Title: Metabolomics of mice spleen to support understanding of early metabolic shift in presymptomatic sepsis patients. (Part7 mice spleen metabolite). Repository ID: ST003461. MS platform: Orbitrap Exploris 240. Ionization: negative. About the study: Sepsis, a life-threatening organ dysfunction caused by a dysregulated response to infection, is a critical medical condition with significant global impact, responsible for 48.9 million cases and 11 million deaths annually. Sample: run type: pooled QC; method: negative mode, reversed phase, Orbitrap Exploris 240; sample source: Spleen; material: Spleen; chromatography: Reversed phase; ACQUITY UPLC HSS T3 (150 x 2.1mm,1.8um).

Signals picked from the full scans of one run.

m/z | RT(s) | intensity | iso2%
199.805 | 79 | 8.2e4 | -
331.946 | 79 | 8.0e4 | -
82.954 | 79 | 7.7e4 | -
185.845 | 79 | 6.1e4 | -
257.072 | 79 | 3.4e5 | -
202.084 | 79 | 3.1e5 | -
275.908 | 79 | 2.5e5 | -
237.934 | 79 | 1.7e5 | -
149.046 | 79 | 8.3e4 | -
247.963 | 79 | 8.1e4 | -
195.045 | 79 | 5.7e4 | -
308.971 | 79 | 5.6e4 | -
396.163 | 80 | 3.6e5 | -
220.083 | 80 | 2.4e5 | -
366.152 | 80 | 2.1e5 | -
266.088 | 80 | 1.6e5 | -
347.995 | 80 | 9.5e4 | -
344.948 | 80 | 7.8e4 | -
316.025 | 80 | 6.4e4 | -
263.039 | 80 | 5.9e4 | -
198.089 | 80 | 5.7e4 | -
311.884 | 81 | 4.7e5 | -
110.985 | 81 | 3.1e5 | -
422.107 | 81 | 1.9e5 | -
347.860 | 81 | 1.9e5 | -
299.938 | 81 | 1.7e5 | -
345.864 | 81 | 1.7e5 | -
269.927 | 81 | 1.6e5 | -
263.961 | 81 | 1.2e5 | -
301.935 | 81 | 1.1e5 | -
414.013 | 81 | 1.1e5 | -
377.049 | 81 | 1.0e5 | -
384.003 | 81 | 9.4e4 | -
279.945 | 81 | 9.0e4 | -
271.924 | 81 | 8.4e4 | -
284.947 | 81 | 7.9e4 | -
340.964 | 81 | 7.6e4 | -
313.881 | 81 | 7.3e4 | -
152.996 | 81 | 7.3e4 | -
274.919 | 81 | 6.6e4 | -
361.010 | 81 | 5.7e4 | -
254.986 | 81 | 5.7e4 | -
262.105 | 82 | 4.5e5 | 13
152.002 | 82 | 3.8e5 | -
110.976 | 82 | 1.4e5 | -
283.939 | 82 | 8.2e4 | -
301.163 | 82 | 5.4e5 | -
157.037 | 82 | 3.3e5 | -
274.152 | 82 | 2.7e5 | -
215.905 | 82 | 2.5e5 | -
217.902 | 82 | 1.9e5 | -
274.070 | 82 | 8.4e4 | -
225.934 | 82 | 6.3e4 | -
134.865 | 83 | 4.3e5 | -
288.132 | 83 | 2.1e5 | -
179.928 | 83 | 1.6e5 | -
304.870 | 83 | 1.5e5 | -
270.121 | 83 | 1.2e5 | -
126.881 | 83 | 1.1e5 | -
189.957 | 83 | 1.0e5 | -
170.871 | 83 | 7.9e4 | -
289.116 | 83 | 7.5e4 | -
256.955 | 83 | 5.7e4 | -
181.925 | 83 | 5.6e4 | -
196.941 | 83 | 5.5e4 | -
168.836 | 83 | 5.5e4 | -
215.160 | 84 | 3.9e5 | -
313.953 | 84 | 3.7e5 | -
105.019 | 84 | 3.1e5 | -
315.950 | 84 | 2.2e5 | -
152.120 | 84 | 2.0e5 | -
323.982 | 84 | 1.5e5 | -
334.011 | 84 | 1.2e5 | -
339.838 | 84 | 1.1e5 | 37
157.872 | 84 | 1.1e5 | -
128.878 | 84 | 7.1e4 | -
170.833 | 84 | 7.1e4 | -
187.861 | 84 | 7.0e4 | -
277.977 | 84 | 6.2e4 | -
274.859 | 84 | 5.9e4 | -
206.103 | 84 | 2.3e5 | -
146.082 | 84 | 1.5e5 | -
215.067 | 85 | 2.5e5 | -
225.897 | 86 | 4.2e5 | -
135.902 | 86 | 3.3e5 | -
215.869 | 86 | 2.9e5 | -
125.873 | 86 | 2.3e5 | -
227.895 | 86 | 1.9e5 | -
217.866 | 86 | 1.9e5 | -
127.870 | 86 | 1.5e5 | -
321.966 | 86 | 1.1e5 | -
259.023 | 86 | 1.1e5 | -
197.902 | 86 | 1.0e5 | -
263.961 | 86 | 9.5e4 | -
343.995 | 86 | 2.0e5 | -
225.055 | 86 | 1.3e5 | -
131.046 | 86 | 1.3e5 | -
285.990 | 86 | 5.7e4 | -
389.168 | 87 | 3.9e5 | -
285.940 | 87 | 1.4e5 | -
207.045 | 87 | 1.2e5 | -
243.062 | 87 | 1.1e5 | -
291.956 | 87 | 5.9e4 | -
88.040 | 88 | 3.6e5 | -
115.088 | 88 | 1.8e5 | -
300.006 | 88 | 1.5e5 | -
408.051 | 88 | 1.4e5 | -
276.114 | 88 | 9.8e4 | -
168.030 | 88 | 9.0e4 | -
257.995 | 88 | 6.8e4 | -
274.105 | 88 | 3.8e5 | -
328.037 | 88 | 3.2e5 | -
283.079 | 88 | 3.1e5 | -
160.062 | 88 | 3.0e5 | -
260.089 | 88 | 2.7e5 | -
220.083 | 88 | 2.6e5 | -
173.009 | 88 | 2.4e5 | -
351.105 | 88 | 2.3e5 | -
373.058 | 88 | 1.9e5 | -
119.035 | 88 | 1.6e5 | -
259.987 | 88 | 1.6e5 | -
266.088 | 88 | 1.5e5 | -
214.989 | 88 | 9.3e4 | -
363.029 | 88 | 9.3e4 | -
259.003 | 88 | 8.1e4 | -
101.024 | 88 | 6.7e4 | -
248.974 | 88 | 5.8e4 | -
371.042 | 88 | 5.5e4 | -
283.943 | 89 | 1.9e5 | -
417.917 | 89 | 1.9e5 | -
87.009 | 89 | 1.7e5 | -
304.000 | 89 | 1.7e5 | -
308.099 | 89 | 1.6e5 | -
293.971 | 89 | 1.3e5 | -
267.994 | 89 | 1.1e5 | -
388.058 | 89 | 1.0e5 | -
323.023 | 89 | 6.8e4 | -
249.957 | 89 | 6.2e4 | -
164.836 | 90 | 1.0e5 | -
308.971 | 90 | 9.4e4 | -
565.049 | 90 | 9.0e4 | -
239.929 | 90 | 6.9e4 | -
273.910 | 90 | 2.9e5 | -
237.934 | 90 | 1.9e5 | -
275.908 | 90 | 1.9e5 | -
344.947 | 90 | 1.8e5 | -
197.808 | 90 | 1.7e5 | -
195.811 | 90 | 1.3e5 | -
346.944 | 90 | 1.2e5 | -
354.976 | 90 | 1.1e5 | -
170.833 | 90 | 7.8e4 | -
319.000 | 90 | 6.9e4 | -
187.120 | 90 | 6.6e4 | -
126.881 | 90 | 6.4e4 | -
365.005 | 90 | 6.0e4 | -
127.870 | 91 | 5.1e5 | -
207.931 | 91 | 4.6e5 | -
227.894 | 91 | 3.6e5 | -
207.837 | 91 | 3.3e5 | -
205.840 | 91 | 3.2e5 | -
197.902 | 91 | 2.8e5 | -
137.899 | 91 | 2.7e5 | -
155.874 | 91 | 2.3e5 | -
219.845 | 91 | 1.8e5 | -
348.859 | 91 | 1.5e5 | -
157.872 | 91 | 1.5e5 | -
229.874 | 91 | 1.2e5 | -
221.843 | 91 | 1.0e5 | -
199.899 | 91 | 1.0e5 | -
187.874 | 91 | 8.9e4 | -
180.900 | 91 | 8.2e4 | -
134.988 | 91 | 7.9e4 | -
248.904 | 91 | 7.9e4 | -
257.915 | 91 | 7.6e4 | -
189.871 | 91 | 6.7e4 | -
511.793 | 91 | 6.5e4 | -
239.903 | 91 | 6.3e4 | -
170.871 | 91 | 6.2e4 | -
274.859 | 91 | 5.9e4 | -
136.910 | 91 | 5.7e4 | -
445.054 | 92 | 5.0e5 | -
100.934 | 92 | 3.3e5 | -
129.936 | 92 | 2.5e5 | -
173.926 | 92 | 9.5e4 | -
144.923 | 92 | 8.6e4 | -
119.908 | 92 | 5.9e4 | -
533.106 | 93 | 4.3e5 | -
116.929 | 93 | 2.9e5 | -
111.008 | 93 | 2.7e5 | -
222.098 | 93 | 2.5e5 | -
590.194 | 93 | 7.8e4 | -
260.089 | 93 | 4.7e5 | -
128.035 | 93 | 4.4e5 | -
145.062 | 93 | 4.1e5 | -
248.071 | 93 | 3.9e5 | -
246.110 | 93 | 3.5e5 | -
365.066 | 93 | 3.5e5 | -
232.931 | 93 | 2.9e5 | -
130.062 | 93 | 2.6e5 | -
279.036 | 93 | 2.1e5 | -
218.080 | 93 | 1.9e5 | -
317.008 | 93 | 1.9e5 | -
146.046 | 93 | 1.7e5 | -
157.931 | 93 | 1.6e5 | -
205.035 | 93 | 1.6e5 | -
316.000 | 93 | 1.5e5 | -
229.937 | 93 | 1.4e5 | -
290.099 | 93 | 1.2e5 | -
185.947 | 93 | 1.2e5 | -
154.947 | 93 | 9.8e4 | -
189.940 | 93 | 9.5e4 | -
242.151 | 93 | 9.4e4 | -
132.030 | 93 | 8.0e4 | -
229.048 | 94 | 4.8e5 | -
71.014 | 94 | 4.6e5 | -
85.030 | 94 | 3.2e5 | -
445.158 | 94 | 2.8e5 | -
331.948 | 94 | 2.5e5 | -
219.015 | 94 | 2.0e5 | -
383.047 | 94 | 1.9e5 | -
175.025 | 94 | 1.8e5 | -
236.005 | 94 | 1.6e5 | -
355.009 | 94 | 1.5e5 | -
103.004 | 94 | 1.3e5 | -
237.025 | 94 | 1.2e5 | -
83.014 | 94 | 1.2e5 | -
250.003 | 94 | 1.1e5 | -
145.014 | 94 | 8.0e4 | -
101.024 | 94 | 7.0e4 | -
377.049 | 94 | 6.4e4 | -
73.029 | 94 | 6.2e4 | -
112.012 | 94 | 6.1e4 | -
435.958 | 94 | 1.6e5 | -
289.937 | 94 | 1.4e5 | -
162.982 | 94 | 1.2e5 | -
353.055 | 94 | 1.0e5 | -
272.934 | 94 | 8.8e4 | -
290.088 | 94 | 8.2e4 | -
306.989 | 94 | 7.9e4 | -
471.935 | 95 | 1.1e5 | -
335.942 | 95 | 8.1e4 | -
115.004 | 96 | 2.7e5 | -
279.908 | 96 | 1.2e5 | -
106.981 | 96 | 5.9e4 | -
315.885 | 96 | 3.8e5 | 69
221.902 | 96 | 9.0e4 | -
125.018 | 96 | 7.0e4 | -
221.060 | 97 | 6.5e4 | -
329.008 | 98 | 8.8e4 | -
339.838 | 98 | 7.4e4 | -
325.913 | 99 | 1.2e5 | 39
533.222 | 100 | 1.7e5 | -
317.937 | 101 | 7.9e4 | -
249.055 | 101 | 6.1e4 | -
257.819 | 102 | 9.0e4 | -
255.822 | 102 | 8.1e4 | -
207.837 | 103 | 3.6e5 | -
205.840 | 103 | 3.4e5 | -
100.934 | 103 | 2.7e5 | -
270.911 | 103 | 1.8e5 | -
163.847 | 103 | 1.4e5 | -
209.834 | 103 | 1.2e5 | -
197.808 | 103 | 9.2e4 | -
272.908 | 103 | 9.1e4 | -
85.947 | 103 | 6.6e4 | -
192.034 | 103 | 6.4e4 | -
460.205 | 103 | 5.7e4 | -
148.879 | 103 | 5.7e4 | -
123.878 | 103 | 5.6e4 | -
146.046 | 104 | 1.4e5 | -
161.850 | 104 | 1.3e5 | -
219.863 | 104 | 1.2e5 | -
187.874 | 104 | 1.2e5 | -
280.940 | 104 | 9.9e4 | -
189.870 | 104 | 8.4e4 | -
290.968 | 104 | 6.9e4 | -
213.873 | 104 | 6.4e4 | -
293.885 | 104 | 6.1e4 | -
265.890 | 104 | 6.1e4 | -
197.902 | 104 | 3.6e5 | -
153.913 | 104 | 1.1e5 | -
511.793 | 105 | 1.3e5 | -
179.936 | 105 | 1.1e5 | -
307.856 | 105 | 1.1e5 | -
465.787 | 105 | 1.0e5 | 9
303.913 | 105 | 5.6e4 | -
132.868 | 106 | 5.0e5 | -
227.894 | 106 | 4.9e5 | -
201.136 | 106 | 4.9e5 | -
134.865 | 106 | 4.3e5 | -
155.874 | 106 | 2.3e5 | -
163.941 | 106 | 1.7e5 | -
157.872 | 106 | 1.5e5 | -
180.900 | 106 | 1.3e5 | -
136.910 | 106 | 1.2e5 | -
336.859 | 106 | 1.2e5 | 46
238.875 | 106 | 7.9e4 | -
344.866 | 106 | 6.8e4 | -
257.914 | 106 | 6.7e4 | -
275.919 | 106 | 6.1e4 | -
219.845 | 106 | 1.8e5 | -
136.863 | 106 | 1.7e5 | -
170.941 | 106 | 1.4e5 | -
199.899 | 106 | 1.3e5 | -
221.843 | 106 | 1.3e5 | -
162.893 | 106 | 5.7e4 | -
261.942 | 106 | 5.6e4 | -
198.936 | 107 | 4.4e5 | -
229.874 | 107 | 2.0e5 | -
239.903 | 107 | 1.5e5 | -
185.093 | 107 | 1.4e5 | -
101.941 | 107 | 1.3e5 | -
170.871 | 107 | 1.2e5 | -
223.902 | 107 | 1.0e5 | -
134.988 | 107 | 1.0e5 | -
354.979 | 107 | 8.8e4 | -
231.871 | 107 | 7.6e4 | -
195.811 | 107 | 7.5e4 | -
356.977 | 107 | 5.8e4 | -
375.037 | 108 | 1.4e5 | -
365.008 | 108 | 1.2e5 | -
128.878 | 108 | 9.3e4 | -
143.935 | 108 | 1.1e5 | -
748.398 | 108 | 1.1e5 | -
262.003 | 110 | 4.9e5 | 7
270.010 | 110 | 4.6e5 | -
400.055 | 110 | 3.7e5 | -
419.933 | 110 | 3.5e5 | 5
322.039 | 110 | 3.2e5 | -
251.973 | 110 | 3.0e5 | -
330.072 | 110 | 2.8e5 | -
349.120 | 110 | 2.4e5 | -
407.016 | 110 | 1.6e5 | -
251.115 | 110 | 1.5e5 | -
286.062 | 110 | 1.3e5 | -
653.940 | 110 | 1.2e5 | -
278.049 | 110 | 1.2e5 | -
241.945 | 110 | 1.2e5 | -
373.927 | 110 | 1.1e5 | -
242.015 | 110 | 1.1e5 | -
324.036 | 110 | 1.1e5 | -
307.000 | 110 | 1.1e5 | -
253.971 | 110 | 9.5e4 | -
491.006 | 110 | 9.2e4 | -
303.005 | 110 | 8.8e4 | -
89.941 | 110 | 8.4e4 | -
258.999 | 110 | 8.3e4 | -
349.058 | 110 | 8.2e4 | -
208.972 | 110 | 7.7e4 | -
205.968 | 110 | 7.6e4 | -
232.041 | 110 | 7.5e4 | -
243.942 | 110 | 7.4e4 | -
345.045 | 110 | 7.2e4 | -
87.925 | 110 | 7.2e4 | -
335.076 | 110 | 7.0e4 | -
198.994 | 110 | 6.5e4 | -
329.989 | 110 | 6.0e4 | -
389.005 | 110 | 5.9e4 | -
407.932 | 110 | 5.8e4 | -
446.061 | 110 | 3.3e5 | -
250.965 | 110 | 2.6e5 | -
103.920 | 110 | 9.2e4 | -
252.962 | 110 | 9.1e4 | -
215.009 | 110 | 5.9e4 | -
276.139 | 111 | 4.6e5 | -
328.982 | 111 | 1.9e5 | -
240.937 | 111 | 1.6e5 | -
582.866 | 111 | 1.0e5 | -
242.934 | 111 | 9.8e4 | -
318.953 | 111 | 8.9e4 | -
374.987 | 111 | 6.6e4 | -
276.913 | 111 | 6.5e4 | -
273.972 | 111 | 5.6e4 | -
319.028 | 112 | 5.9e4 | -
205.840 | 112 | 2.4e5 | -
126.881 | 112 | 1.3e5 | -
163.847 | 112 | 9.8e4 | -
161.850 | 112 | 9.7e4 | -
209.834 | 112 | 8.8e4 | -
285.103 | 112 | 8.3e4 | -
233.078 | 113 | 6.3e4 | -
286.026 | 114 | 1.7e5 | -
243.099 | 114 | 1.2e5 | -
323.029 | 114 | 8.9e4 | -
415.183 | 114 | 5.9e4 | -
460.126 | 115 | 3.7e5 | -
303.029 | 115 | 2.5e5 | -
304.869 | 115 | 2.4e5 | -
302.021 | 115 | 2.0e5 | -
293.000 | 115 | 2.0e5 | -
305.029 | 115 | 1.8e5 | -
291.992 | 115 | 1.8e5 | -
331.963 | 115 | 1.5e5 | -
317.097 | 115 | 1.3e5 | -
274.859 | 115 | 9.0e4 | -
319.073 | 115 | 8.9e4 | -
325.973 | 115 | 8.7e4 | -
350.975 | 115 | 8.7e4 | -
307.025 | 115 | 7.3e4 | -
405.985 | 115 | 6.2e4 | -
